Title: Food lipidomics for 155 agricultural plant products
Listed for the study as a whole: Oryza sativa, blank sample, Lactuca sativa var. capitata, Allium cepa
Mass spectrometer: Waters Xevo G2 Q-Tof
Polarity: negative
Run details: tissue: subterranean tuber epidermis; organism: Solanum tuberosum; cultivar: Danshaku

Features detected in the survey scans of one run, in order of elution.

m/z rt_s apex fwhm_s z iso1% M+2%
329.234 31 6.1e3 10 - - -
330.238 31 1.3e3 10 - - -
219.848 33 1.0e3 3 - - -
491.268 35 1.0e3 10 - - -
221.842 35 7.7e2 2 - - -
180.840 38 7.9e2 6 - - -
109.039 38 5.7e2 1 - - -
219.845 39 1.3e3 13 - - -
221.844 41 6.5e2 3 - - -
221.841 44 6.2e2 5 - - -
180.842 45 5.8e2 2 - - -
221.840 50 7.3e2 3 - - -
255.823 50 6.1e2 1 - - -
180.841 53 8.4e2 5 - - -
311.224 55 9.6e2 11 - - -
265.150 55 6.1e2 4 - - -
180.842 57 7.6e2 2 - - -
219.848 58 8.5e2 2 - - -
221.842 59 7.6e2 10 - - -
176.843 59 1.1e3 9 - - -
219.844 61 1.0e3 9 - - -
219.848 62 8.5e2 2 - - -
309.207 62 5.6e2 6 - - -
197.809 62 6.3e2 5 - - -
180.838 63 7.7e2 3 - - -
176.841 64 8.8e2 2 - - -
195.814 65 8.4e2 2 - - -
221.846 66 7.1e2 3 - - -
180.841 67 7.4e2 4 - - -
109.039 67 7.4e2 2 - - -
293.215 72 7.8e2 3 - - -
109.042 72 6.9e2 3 - - -
197.808 72 6.0e2 3 - - -
178.842 73 2.0e3 42 - - -
291.196 73 1.2e3 6 - - -
221.842 74 7.6e2 10 - - -
180.840 74 7.3e2 14 - - -
197.810 74 6.4e2 3 - - -
219.846 76 9.5e2 10 1 14 -
291.200 77 6.9e2 1 - - -
